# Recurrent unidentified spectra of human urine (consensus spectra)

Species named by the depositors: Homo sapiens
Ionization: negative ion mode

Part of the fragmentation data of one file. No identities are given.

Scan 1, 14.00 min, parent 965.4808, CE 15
[471.2450,999]

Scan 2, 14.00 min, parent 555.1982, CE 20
[113.0241,9],[145.0501,17],[158.9609,9],[189.0764,21],[202.9873,80],[247.0138,29],[291.0401,16],[335.0658,19],[379.0924,17],[423.1193,17],[467.1451,105],[471.2449,162],[509.1915,7],[511.1717,8],[555.1974,999]

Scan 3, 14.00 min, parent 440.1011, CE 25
[113.0243,58],[174.9560,39],[245.0365,52],[304.9142,48],[372.1124,999],[394.0965,36]

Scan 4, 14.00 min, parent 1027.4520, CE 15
[471.2449,999],[555.1970,51]

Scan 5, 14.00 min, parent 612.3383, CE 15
[437.0920,17],[568.3094,32],[612.3367,999]

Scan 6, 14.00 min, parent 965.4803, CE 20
[471.2449,999]

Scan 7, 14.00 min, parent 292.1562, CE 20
[191.0714,13],[292.1557,999]

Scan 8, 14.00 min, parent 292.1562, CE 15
[292.1557,999]

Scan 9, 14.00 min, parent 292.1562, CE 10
[292.1235,9],[292.1556,999]

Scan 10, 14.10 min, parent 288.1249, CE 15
[174.9561,5],[288.1244,999]

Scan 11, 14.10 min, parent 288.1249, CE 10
[288.1244,999]

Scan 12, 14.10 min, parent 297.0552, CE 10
[162.0225,7],[252.9802,5],[297.0551,999]

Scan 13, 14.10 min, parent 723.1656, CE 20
[113.0228,69],[175.0233,63],[193.0339,117],[350.0870,119],[372.0689,999],[373.0722,109]

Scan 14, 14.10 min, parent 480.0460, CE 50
[59.0124,62],[71.0125,107],[72.9919,180],[75.0073,55],[85.0282,128],[95.0123,32],[99.0073,48],[113.0230,102],[114.9473,35],[114.9701,87],[116.9270,32],[118.9650,144],[128.9855,34],[130.0650,126],[142.9651,717],[144.0442,73],[144.9806,52],[156.9807,124],[168.9808,300],[170.9600,344],[172.9756,68],[174.9548,56],[184.9755,39],[196.9757,118],[216.9657,59],[230.0126,999],[231.0160,79],[254.0493,35],[256.0285,46],[258.0076,432],[259.0108,37],[272.0232,143],[282.0441,52],[284.0232,179],[286.0025,42],[298.0389,31]

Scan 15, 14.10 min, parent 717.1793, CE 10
[175.0238,42],[190.0501,87],[350.0876,168],[366.0824,999],[367.0856,107]

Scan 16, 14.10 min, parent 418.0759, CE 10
[175.0243,32],[350.0879,111],[372.0699,999],[373.0732,152],[418.0764,145]

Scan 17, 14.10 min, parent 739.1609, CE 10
[350.0872,48],[366.0822,57],[372.0693,216],[373.0724,23],[386.0489,32],[387.0524,39],[387.1287,28],[388.0652,269],[389.0676,20],[548.1021,63],[563.1284,348],[564.1333,51],[739.1600,999]

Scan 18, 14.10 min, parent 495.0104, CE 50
[71.0125,71],[72.9916,38],[85.0281,34],[90.9474,67],[99.9603,48],[101.9396,45],[113.9395,33],[114.9474,564],[117.9343,44],[127.9550,40],[128.9630,44],[130.9423,82],[139.9552,32],[140.9630,38],[141.9346,89],[142.9424,325],[142.9647,44],[143.9501,46],[144.9579,47],[155.9501,44],[156.9580,34],[158.9373,182],[162.8920,38],[168.9582,66],[184.9531,139],[185.9609,31],[186.9323,871],[230.9586,999],[231.9614,56],[274.9486,237]

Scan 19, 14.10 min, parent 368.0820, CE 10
[232.9149,6],[288.1246,9],[368.0812,999]

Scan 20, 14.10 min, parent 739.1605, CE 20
[113.0225,91],[175.0231,103],[190.0493,148],[193.0337,226],[350.0866,51],[366.0817,61],[370.0533,34],[372.0687,999],[373.0720,111],[388.0643,480],[389.0674,49],[563.1278,59]

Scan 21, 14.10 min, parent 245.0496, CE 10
[165.0920,13],[245.0491,999]

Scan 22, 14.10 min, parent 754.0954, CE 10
[193.0340,17],[350.0876,72],[351.0894,19],[386.0480,11],[402.0426,15],[403.1965,42],[404.0067,11],[478.0078,37],[538.0271,10],[561.0601,13],[579.0312,27],[580.0380,29],[598.0492,58],[635.0610,22],[754.0943,999]

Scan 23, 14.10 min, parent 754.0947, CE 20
[113.0222,69],[171.9445,88],[175.0229,47],[190.0489,44],[193.0336,125],[240.9424,48],[245.9455,373],[287.9557,128],[300.9638,55],[302.9424,64],[306.9733,45],[320.9537,120],[350.0870,73],[372.0683,64],[386.0485,39],[388.0642,124],[402.9982,143],[403.1965,100],[403.9670,570],[404.0054,271],[404.9710,60],[422.0150,58],[445.0095,77],[459.9959,101],[462.0994,39],[463.0191,324],[464.0254,94],[476.0277,82],[478.0066,571],[561.0603,45],[579.0304,999],[580.0340,158],[598.0485,43],[620.0713,38],[635.0609,92],[754.0939,745]

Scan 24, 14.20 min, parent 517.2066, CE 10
[471.0609,5],[517.2053,999]

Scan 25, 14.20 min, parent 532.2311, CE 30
[113.0238,61],[154.0616,999],[182.0580,38],[231.0659,89],[233.1180,440],[246.0894,44],[251.1286,491],[315.1600,726],[316.1632,34],[333.1706,618]

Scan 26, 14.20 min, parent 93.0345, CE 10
[92.9281,10],[93.0344,999]

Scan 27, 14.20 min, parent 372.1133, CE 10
[304.9143,42],[372.1125,999]

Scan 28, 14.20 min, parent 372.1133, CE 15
[113.0242,5],[304.9142,37],[372.1125,999]

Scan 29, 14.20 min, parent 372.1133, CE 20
[113.0243,7],[174.9561,18],[292.1557,30],[304.9142,22],[372.1125,999]

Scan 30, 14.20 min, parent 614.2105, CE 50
[70.0281,47],[73.0391,83],[82.0280,70],[85.0278,46],[96.0076,586],[98.0233,383],[109.0151,51],[109.0393,326],[110.0233,433],[111.0185,105],[113.0226,52],[113.0341,93],[119.0488,999],[120.0517,40],[124.0058,74],[127.0496,66],[134.0596,156],[135.0184,92],[137.0227,47],[146.0597,152],[148.0262,94],[152.0450,101],[153.0292,934],[160.0750,57],[163.0384,91],[170.0557,302],[171.0398,399],[180.0653,407],[188.0697,37],[200.0699,70],[239.0815,194],[242.0481,98],[254.0680,49],[257.0918,41],[264.1016,71],[266.1177,199]

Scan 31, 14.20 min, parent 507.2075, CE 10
[507.2063,999]

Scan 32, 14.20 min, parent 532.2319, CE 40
[85.0657,36],[93.0456,31],[99.0450,33],[113.0243,45],[137.0355,50],[154.0622,999],[163.0765,51],[181.0506,108],[182.0585,86],[203.1078,31],[207.1392,47],[221.1185,39],[231.0666,127],[233.1185,487],[251.1291,413],[315.1606,361],[333.1711,117]

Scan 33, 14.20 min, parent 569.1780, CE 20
[113.0240,12],[175.0243,11],[393.1191,12],[393.2097,15],[523.2743,8],[569.1768,999]

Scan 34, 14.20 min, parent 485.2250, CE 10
[485.2240,999]

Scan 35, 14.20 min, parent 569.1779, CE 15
[175.0244,6],[393.1199,7],[523.2746,7],[569.1768,999]

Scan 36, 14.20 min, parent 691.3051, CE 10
[691.3032,999]

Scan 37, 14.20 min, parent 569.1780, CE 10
[569.1769,999]

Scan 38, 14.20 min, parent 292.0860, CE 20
[113.0237,16],[117.9348,6],[124.0065,11],[164.8350,6],[203.9033,26],[211.0607,5],[219.8985,25],[248.0954,7],[253.9308,5],[292.0856,999]

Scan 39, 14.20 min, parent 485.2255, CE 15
[113.0241,6],[175.0246,6],[427.2185,6],[485.2243,999]

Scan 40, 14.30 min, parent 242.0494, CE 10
[124.0071,16],[174.9559,25],[242.0493,999]
